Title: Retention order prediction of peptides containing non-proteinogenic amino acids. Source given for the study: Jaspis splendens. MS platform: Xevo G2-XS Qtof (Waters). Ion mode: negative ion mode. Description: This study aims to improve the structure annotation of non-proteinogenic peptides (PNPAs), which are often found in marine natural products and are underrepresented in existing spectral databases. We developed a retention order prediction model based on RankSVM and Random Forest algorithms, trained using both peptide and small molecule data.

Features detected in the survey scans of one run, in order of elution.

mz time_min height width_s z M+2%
116.935 2.98 2.6e2 1 - -
235.927 2.98 3.7e2 1 - -
199.811 2.99 4.1e2 1 - -
179.841 2.99 2.4e2 1 - -
125.872 2.99 2.8e2 0 - -
145.930 2.99 6.2e2 1 - -
219.850 3.00 3.8e2 1 - -
205.841 3.00 3.3e2 1 - -
205.841 3.01 2.6e2 1 - -
116.927 3.01 2.6e2 2 - -
145.936 3.01 2.8e2 1 - -
199.816 3.01 2.4e2 1 - -
125.872 3.02 3.9e2 3 - -
235.930 3.02 3.0e2 2 - -
145.941 3.04 3.6e2 1 - -
91.004 3.04 3.2e2 2 - -
235.935 3.05 3.2e2 1 - -
145.929 3.05 3.5e2 3 - -
207.839 3.05 2.9e2 0 - -
116.931 3.06 2.6e2 0 - -
207.836 3.06 2.6e2 0 - -
235.924 3.07 5.1e2 1 - -
101.944 3.07 2.5e2 0 - -
207.839 3.07 3.0e2 1 - -
116.929 3.08 3.1e2 1 - -
199.803 3.08 4.5e2 4 - -
91.007 3.10 3.0e2 1 - -
235.928 3.11 3.3e2 1 - -
145.931 3.11 3.1e2 3 - -
102.948 3.11 2.7e2 1 - -
205.843 3.12 3.7e2 1 - -
201.803 3.12 2.5e2 2 - -
116.928 3.13 3.6e2 2 - -
207.835 3.13 2.5e2 2 - -
91.004 3.15 5.7e2 2 - -
235.934 3.15 3.1e2 2 - -
199.809 3.15 6.4e2 3 - -
205.839 3.16 3.2e2 2 - -
163.843 3.16 3.0e2 1 - -
101.941 3.17 2.5e2 2 - -
116.927 3.17 5.0e2 0 - -
160.842 3.17 3.2e2 0 - -
116.929 3.18 3.9e2 1 - -
145.929 3.18 4.5e2 5 - -
205.839 3.19 2.6e2 1 - -
125.871 3.20 3.7e2 1 - -
207.834 3.21 3.5e2 1 - -
145.932 3.22 4.4e2 2 - -
146.938 3.23 2.9e2 1 - -
116.928 3.24 3.7e2 1 - -
101.940 3.24 2.7e2 1 - -
235.927 3.25 3.4e2 1 - -
205.840 3.25 3.4e2 1 - -
199.806 3.26 5.0e2 2 - -
199.809 3.27 3.4e2 1 - -
125.873 3.27 4.4e2 1 - -
146.939 3.31 3.0e2 1 - -
102.947 3.31 2.7e2 1 - -
145.932 3.31 3.2e2 1 - -
207.836 3.31 2.8e2 1 - -
116.929 3.32 3.7e2 1 - -
125.873 3.32 3.0e2 1 - -
174.956 3.32 2.6e2 1 - -
145.085 3.32 2.7e2 1 - -
102.953 3.33 3.0e2 1 - -
160.844 3.33 2.7e2 1 - -
205.841 3.33 3.2e2 1 - -
101.940 3.34 2.6e2 3 - -
125.874 3.35 4.0e2 2 - -
195.823 3.35 2.5e2 0 - -
205.843 3.36 3.5e2 1 - -
102.949 3.36 2.5e2 1 - -
199.802 3.36 4.9e2 1 - -
235.926 3.39 4.3e2 0 - -
145.931 3.39 4.5e2 3 - -
146.942 3.40 2.8e2 1 - -
125.876 3.40 3.0e2 1 - -
145.936 3.41 3.0e2 2 - -
125.872 3.41 2.7e2 1 - -
145.926 3.42 2.7e2 1 - -
102.948 3.42 2.5e2 1 - -
235.928 3.42 2.6e2 3 - -
199.806 3.42 6.4e2 1 - -
205.847 3.42 2.6e2 1 - -
145.930 3.44 3.0e2 1 - -
205.838 3.47 3.5e2 1 - -
145.930 3.47 3.0e2 1 - -
116.928 3.47 3.5e2 1 - -
127.869 3.48 2.6e2 1 - -
235.939 3.48 2.9e2 1 - -
199.805 3.49 6.0e2 4 - -
145.932 3.49 2.7e2 2 - -
205.839 3.49 2.6e2 1 - -
205.837 3.51 2.7e2 1 - -
207.834 3.51 2.7e2 2 - -
205.844 3.51 3.5e2 1 - -
207.839 3.51 3.3e2 1 - -
116.932 3.51 2.9e2 2 - -
145.926 3.52 3.3e2 1 - -
125.874 3.53 3.9e2 1 - -
116.927 3.55 4.5e2 1 - -
199.816 3.55 2.9e2 1 - -
205.840 3.55 3.2e2 2 - -
199.802 3.55 3.9e2 1 - -
145.087 3.55 2.8e2 0 - -
235.924 3.56 3.4e2 1 - -
102.950 3.56 2.7e2 2 - -
199.803 3.57 5.0e2 1 - -
207.836 3.57 2.9e2 1 - -
145.932 3.57 3.4e2 1 - -
145.927 3.58 3.2e2 1 - -
199.807 3.59 6.2e2 1 - -
207.836 3.59 2.7e2 1 - -
91.004 3.59 3.6e2 1 - -
235.929 3.60 2.6e2 1 - -
207.832 3.60 2.5e2 1 - -
146.939 3.60 2.4e2 1 - -
205.844 3.60 3.2e2 1 - -
116.935 3.60 3.2e2 0 - -
125.875 3.60 3.1e2 2 - -
101.939 3.60 2.5e2 1 - -
145.087 3.61 2.6e2 1 - -
102.949 3.61 3.0e2 1 - -
195.807 3.61 3.5e2 1 - -
199.807 3.62 5.0e2 1 - -
145.929 3.62 3.0e2 1 - -
145.933 3.63 3.9e2 1 - -
199.802 3.65 4.1e2 2 - -
91.004 3.67 2.6e2 3 - -
207.835 3.67 2.7e2 2 - -
199.806 3.68 5.7e2 3 - -
127.868 3.69 2.7e2 1 - -
102.952 3.69 2.8e2 1 - -
235.926 3.69 3.2e2 2 - -
145.935 3.70 3.6e2 1 - -
207.837 3.71 2.8e2 2 - -
145.931 3.72 4.8e2 1 - -
127.873 3.72 3.9e2 1 - -
116.927 3.73 2.7e2 1 - -
199.805 3.73 4.8e2 5 - -
125.873 3.74 2.7e2 3 - -
197.800 3.75 3.7e2 1 - -
199.801 3.75 3.0e2 0 - -
235.930 3.75 3.9e2 1 - -
186.118 3.75 3.2e2 1 - -
205.837 3.76 3.1e2 1 - -
145.930 3.77 3.0e2 2 - -
186.114 3.77 3.6e2 1 - -
199.806 3.79 5.1e2 1 - -
199.811 3.79 4.1e2 1 - -
146.938 3.79 2.6e2 1 - -
205.843 3.80 2.7e2 1 - -
101.940 3.81 2.9e2 1 - -
235.922 3.81 2.7e2 0 - -
205.841 3.81 4.4e2 1 - -
199.802 3.82 3.5e2 1 - -
160.842 3.82 3.2e2 2 - -
235.929 3.83 3.1e2 0 - -
145.932 3.83 2.9e2 1 - -
207.835 3.84 3.2e2 1 - -
199.807 3.84 5.1e2 1 - -
162.844 3.84 2.4e2 0 - -
145.089 3.85 3.7e2 3 - -
91.003 3.85 2.4e2 1 - -
235.925 3.85 3.0e2 1 - -
125.872 3.85 2.8e2 2 - -
101.942 3.86 2.4e2 3 - -
235.927 3.87 2.5e2 3 - -
145.929 3.87 3.8e2 0 - -
116.927 3.88 4.8e2 1 - -
161.853 3.88 2.8e2 1 - -
116.930 3.93 3.4e2 3 - -
205.839 3.93 3.0e2 2 - -
101.941 3.93 3.1e2 1 - -
125.876 3.93 2.7e2 1 - -
116.925 3.93 2.6e2 1 - -
145.930 3.94 3.3e2 1 - -
146.939 3.95 2.6e2 1 - -
91.005 3.96 2.8e2 1 - -
207.839 3.97 2.7e2 1 - -
116.932 3.98 3.8e2 1 - -
739.357 3.98 3.5e2 1 - -
91.002 3.99 2.4e2 1 - -
146.939 4.01 3.2e2 0 - -
207.843 4.01 2.7e2 1 - -
145.086 4.02 2.9e2 1 - -
125.874 4.02 3.2e2 4 - -
162.838 4.02 2.8e2 1 - -
235.930 4.02 2.9e2 1 - -
116.928 4.03 3.6e2 2 - -
199.814 4.04 2.4e2 1 - -
101.942 4.04 2.6e2 1 - -
195.809 4.05 6.0e2 1 - -
116.934 4.06 3.2e2 1 - -
199.805 4.08 5.4e2 2 - -
101.945 4.08 3.0e2 1 - -
160.842 4.09 3.2e2 1 - -
235.926 4.09 2.4e2 2 - -
125.874 4.11 2.8e2 2 - -
145.930 4.11 3.2e2 1 - -
116.929 4.11 4.8e2 1 - -
199.804 4.11 5.8e2 1 - -
102.947 4.11 2.4e2 1 - -
146.941 4.12 2.8e2 1 - -
195.822 4.12 2.9e2 1 - -
125.876 4.13 3.6e2 1 - -
157.087 4.14 3.2e2 1 - -
145.932 4.14 3.2e2 2 - -
235.930 4.15 2.5e2 1 - -
199.808 4.15 3.5e2 1 - -
125.872 4.15 3.0e2 2 - -
145.930 4.16 2.7e2 3 - -
195.820 4.19 4.9e2 2 - -
91.003 4.19 3.3e2 2 - -
160.843 4.20 2.6e2 1 - -
167.108 4.20 4.0e2 0 - -
235.923 4.21 3.1e2 1 - -
161.849 4.21 3.0e2 1 - -
116.928 4.21 4.6e2 1 - -
239.096 4.21 2.5e2 0 - -
167.105 4.21 3.4e2 2 - -
199.801 4.22 4.7e2 2 - -
163.845 4.22 2.4e2 1 - -
205.839 4.23 4.2e2 1 - -
125.873 4.23 3.5e2 1 - -
146.938 4.24 2.5e2 1 - -
116.931 4.24 3.0e2 1 - -
167.109 4.24 3.2e2 1 - -
125.876 4.24 2.5e2 1 - -
125.872 4.24 3.3e2 2 - -
195.819 4.26 3.8e2 1 - -
116.931 4.26 3.3e2 3 - -
167.110 4.27 2.6e2 1 - -
116.927 4.28 3.8e2 2 - -
205.840 4.28 3.3e2 0 - -
145.933 4.28 3.0e2 2 - -
102.949 4.29 2.4e2 1 - -
125.875 4.30 3.0e2 1 - -
211.094 4.30 3.2e2 1 - -
205.846 4.30 2.5e2 1 - -
205.838 4.30 2.8e2 1 - -
160.843 4.31 2.4e2 1 - -
145.935 4.31 2.8e2 1 - -
195.820 4.31 3.5e2 2 - -
157.085 4.32 3.0e2 1 - -
205.842 4.33 2.5e2 1 - -
207.835 4.33 2.4e2 1 - -
195.806 4.33 5.5e2 1 - -
211.097 4.33 4.6e2 2 - -
159.107 4.34 2.6e2 1 - -
199.812 4.34 3.9e2 1 - -
211.093 4.35 4.1e2 1 - -
127.870 4.35 3.6e2 1 - -
199.804 4.35 5.2e2 2 - -
125.873 4.36 2.9e2 1 - -
159.103 4.37 3.2e2 1 - -
211.099 4.38 2.4e2 1 - -
116.927 4.38 3.8e2 1 - -
145.932 4.40 3.1e2 2 - -
207.838 4.40 3.0e2 1 - -
116.929 4.42 4.5e2 3 - -
205.842 4.42 3.3e2 1 - -
145.928 4.42 2.8e2 1 - -
235.927 4.42 2.9e2 2 - -
125.876 4.43 3.2e2 0 - -
127.871 4.43 2.5e2 1 - -
211.097 4.43 2.5e2 1 - -
195.818 4.44 5.4e2 1 - -
205.838 4.44 2.8e2 1 - -
125.871 4.44 2.7e2 2 - -
235.926 4.45 3.3e2 1 - -
146.941 4.45 3.2e2 1 - -
159.100 4.45 2.8e2 2 - -
116.925 4.46 2.6e2 1 1 -
159.107 4.47 2.8e2 1 - -
199.807 4.48 6.0e2 1 - -
125.874 4.48 3.3e2 2 - -
211.098 4.49 3.6e2 1 - -
125.872 4.50 3.0e2 3 - -
160.842 4.51 2.6e2 1 - -
160.843 4.53 2.9e2 1 - -
162.841 4.53 2.6e2 1 - -
101.940 4.54 3.1e2 1 - -
207.832 4.54 2.4e2 1 - -
116.931 4.54 3.2e2 1 - -
145.930 4.55 3.3e2 2 - -
125.870 4.55 2.8e2 1 - -
116.928 4.56 3.6e2 3 - -
91.005 4.56 2.4e2 0 - -
125.876 4.56 3.0e2 1 - -
205.842 4.58 3.1e2 1 - -
116.933 4.58 2.7e2 1 - -
207.839 4.58 2.4e2 2 - -
199.806 4.59 5.5e2 1 - -
199.800 4.59 4.5e2 1 - -
146.941 4.59 2.9e2 0 - -
116.927 4.60 3.9e2 1 - -
160.842 4.60 2.8e2 2 - -
125.872 4.60 3.6e2 2 - -
211.097 4.60 2.8e2 1 - -
146.937 4.60 2.4e2 1 - -
160.841 4.61 3.0e2 1 - -
116.930 4.61 2.6e2 1 - -
116.927 4.62 4.0e2 1 - -
159.104 4.62 3.2e2 1 - -
125.876 4.63 2.5e2 1 - -
207.841 4.63 2.6e2 1 - -
205.842 4.63 2.5e2 0 - -
211.100 4.65 3.7e2 1 - -
145.931 4.66 3.3e2 1 - -
159.101 4.66 3.5e2 1 - -
116.931 4.67 4.2e2 1 - -
157.091 4.67 2.7e2 1 - -
125.875 4.68 3.2e2 0 - -
91.002 4.71 3.0e2 2 - -
187.096 4.71 3.0e2 2 - -
162.838 4.71 3.0e2 1 - -
201.808 4.72 2.9e2 1 - -
211.098 4.72 3.2e2 3 - -
159.104 4.73 3.8e2 1 - -
125.873 4.73 3.0e2 0 - -
145.931 4.74 2.5e2 1 - -
235.930 4.75 3.5e2 1 - -
116.931 4.75 3.4e2 1 - -
116.928 4.76 5.7e2 2 - -
177.847 4.76 2.5e2 0 - -
127.871 4.78 2.5e2 1 - -
159.101 4.78 2.5e2 1 - -
199.809 4.79 6.5e2 2 - -
159.105 4.79 2.7e2 1 - -
101.940 4.79 2.7e2 1 - -
199.804 4.79 5.9e2 3 - -
211.110 4.79 2.4e2 1 - -
101.940 4.80 2.8e2 1 - -
146.939 4.80 2.6e2 1 - -
159.101 4.81 3.9e2 0 - -
145.930 4.81 2.8e2 1 - -
145.936 4.82 2.5e2 1 - -
199.813 4.83 3.6e2 1 - -
178.842 4.83 2.6e2 1 - -
155.147 4.83 2.5e2 1 - -
125.876 4.83 2.5e2 1 - -
159.107 4.84 3.9e2 1 - -
116.932 4.84 3.3e2 1 - -
127.874 4.84 2.5e2 1 - -
159.101 4.85 3.2e2 1 - -
116.927 4.85 4.0e2 2 - -
162.839 4.85 2.9e2 1 - -
199.803 4.86 5.2e2 2 - -
211.096 4.86 3.2e2 1 - -
125.875 4.86 2.7e2 1 - -
145.931 4.87 3.6e2 1 - -
116.930 4.87 4.0e2 1 - -
183.109 4.88 2.9e2 1 - -
125.872 4.88 2.5e2 1 - -
207.834 4.89 2.7e2 1 - -
145.932 4.89 2.6e2 2 - -
205.836 4.90 3.0e2 1 - -
116.928 4.90 4.4e2 1 - -
159.102 4.91 2.7e2 2 - -
160.845 4.93 3.8e2 1 - -
116.925 4.94 3.1e2 1 - -
205.844 4.94 3.3e2 1 - -
229.146 4.94 3.1e2 1 - -
201.806 4.94 2.7e2 1 - -
171.100 4.94 2.5e2 1 - -
205.836 4.95 2.9e2 1 1 30
102.949 4.95 2.8e2 1 - -
239.090 4.95 2.7e2 2 - -
145.928 4.96 3.6e2 1 - -
116.932 4.97 3.8e2 1 - -
167.120 4.97 2.5e2 1 - -
146.940 4.98 3.1e2 1 - -
171.104 4.99 4.0e2 0 - -
102.949 4.99 2.4e2 1 - -
116.927 4.99 5.6e2 1 - -
173.119 4.99 3.4e2 1 - -
257.099 5.00 3.9e2 1 - -
145.931 5.00 4.2e2 1 - -
116.932 5.01 3.9e2 1 - -
257.105 5.01 5.1e2 1 - -
195.823 5.02 2.8e2 1 - -
199.802 5.03 5.9e2 1 - -
151.113 5.03 3.7e2 1 - -
101.943 5.03 2.6e2 0 - -
214.145 5.03 2.9e2 1 - -
219.851 5.04 2.6e2 1 - -
205.841 5.04 2.9e2 1 - -
125.873 5.04 2.7e2 3 - -
212.105 5.04 4.3e2 1 - -
195.105 5.05 4.8e2 2 - -
116.934 5.05 3.1e2 1 - -
195.101 5.05 4.2e2 3 - -
151.113 5.06 5.7e2 2 - -
239.096 5.06 4.6e2 1 - -
197.816 5.06 6.0e2 1 - -
212.098 5.07 2.4e2 1 - -
116.925 5.07 4.7e2 1 - -
167.108 5.08 5.5e2 3 - -
116.928 5.09 4.3e2 2 - -
